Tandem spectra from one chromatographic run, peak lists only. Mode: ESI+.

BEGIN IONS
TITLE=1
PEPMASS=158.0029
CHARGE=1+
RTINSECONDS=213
78.9971 8
97.0076 40
106.9919 42
125.0025 100
END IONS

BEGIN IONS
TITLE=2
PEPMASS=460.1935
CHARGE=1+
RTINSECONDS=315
337.1112 3
373.1352 19
391.1461 100
392.1492 7
396.1512 6
409.1564 9
414.1619 15
END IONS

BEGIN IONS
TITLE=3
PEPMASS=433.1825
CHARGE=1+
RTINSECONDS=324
136.0618 23
351.1277 8
369.1399 7
378.1461 9
387.1513 67
387.6531 9
388.1535 6
405.1619 100
406.1650 9
423.1723 10
428.1776 4
END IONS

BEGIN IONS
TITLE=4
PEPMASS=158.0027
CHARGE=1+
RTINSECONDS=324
78.9971 8
97.0076 40
106.9919 42
125.0025 100
END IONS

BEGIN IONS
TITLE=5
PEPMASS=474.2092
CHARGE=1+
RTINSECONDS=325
173.1324 3
351.1276 4
387.1510 22
405.1618 100
406.1649 8
410.1667 5
423.1722 9
428.1775 14
END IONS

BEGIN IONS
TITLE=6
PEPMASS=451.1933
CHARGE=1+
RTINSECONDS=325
177.0910 3
351.1276 4
387.1511 17
405.1619 100
406.1650 8
410.1673 4
423.1726 13
428.1795 14
446.1901 6
END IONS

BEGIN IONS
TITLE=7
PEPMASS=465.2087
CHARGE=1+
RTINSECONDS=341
81.0700 5
89.0597 4
95.0855 4
191.1065 4
365.1432 4
383.1566 5
401.1667 44
402.1714 3
419.1770 100
420.1800 9
424.1815 8
437.1895 10
442.1949 17
460.2057 6
END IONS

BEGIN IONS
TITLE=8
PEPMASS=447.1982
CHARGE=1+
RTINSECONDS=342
249.1846 3
365.1439 10
383.1561 15
392.1620 15
392.6637 6
401.1670 93
401.6686 8
402.1696 7
419.1775 100
420.1808 8
437.1879 10
442.1934 4
END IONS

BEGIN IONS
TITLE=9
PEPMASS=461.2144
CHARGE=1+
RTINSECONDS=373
379.1597 11
397.1721 20
397.6742 4
406.1776 14
406.6791 7
415.1829 100
416.1858 10
433.1934 58
434.1966 5
451.2045 5
END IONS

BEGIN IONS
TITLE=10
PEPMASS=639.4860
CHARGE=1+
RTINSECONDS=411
81.0690 4
93.0688 4
95.0844 4
119.0855 3
257.2261 3
321.2097 45
339.2209 100
340.2242 7
357.2314 60
358.2348 4
375.2418 5
459.2702 3
579.3136 4
639.4949 8
END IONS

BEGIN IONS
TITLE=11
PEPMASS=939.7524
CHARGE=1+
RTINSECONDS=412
321.2096 39
339.2207 100
340.2237 5
357.2313 73
358.2346 4
375.2416 5
639.4873 26
END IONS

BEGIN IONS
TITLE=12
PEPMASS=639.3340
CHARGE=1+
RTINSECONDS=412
81.0717 5
93.0717 5
95.0873 6
119.0874 5
131.0875 4
133.1031 5
257.2260 6
321.2096 44
339.2208 100
357.2312 59
399.2502 5
459.2705 6
519.2921 5
579.3135 7
END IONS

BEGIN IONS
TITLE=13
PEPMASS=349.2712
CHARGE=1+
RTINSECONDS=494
349.1836 26
349.2715 100
END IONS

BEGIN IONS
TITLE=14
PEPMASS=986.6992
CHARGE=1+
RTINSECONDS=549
59.0497 6
89.0599 4
95.0855 4
131.0702 3
171.1378 10
199.1691 16
227.2008 100
228.2043 5
255.2316 13
283.2624 6
285.2056 13
END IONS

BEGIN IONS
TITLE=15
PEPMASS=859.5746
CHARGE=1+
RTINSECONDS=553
59.0497 4
227.2010 18
275.1100 5
319.1352 12
363.1628 5
413.2482 4
457.2762 4
487.3250 9
501.3011 13
545.3245 4
575.3790 6
605.3541 4
633.3837 27
859.5769 100
END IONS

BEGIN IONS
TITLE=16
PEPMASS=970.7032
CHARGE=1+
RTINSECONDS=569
57.0704 4
59.0496 4
87.0441 4
95.0855 4
199.1328 9
199.1692 12
215.1280 6
227.2008 100
228.2047 5
255.2318 62
256.2350 4
283.2633 11
285.2057 4
313.2363 4
END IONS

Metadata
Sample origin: Homo sapiens
MS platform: Q Exactive
Study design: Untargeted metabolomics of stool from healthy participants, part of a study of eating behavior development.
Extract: ethanol-water (9:1)
Material: stool
Method: C18 RP-UHPLC, Q Exactive, positive mode
Clinical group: healthy
Title: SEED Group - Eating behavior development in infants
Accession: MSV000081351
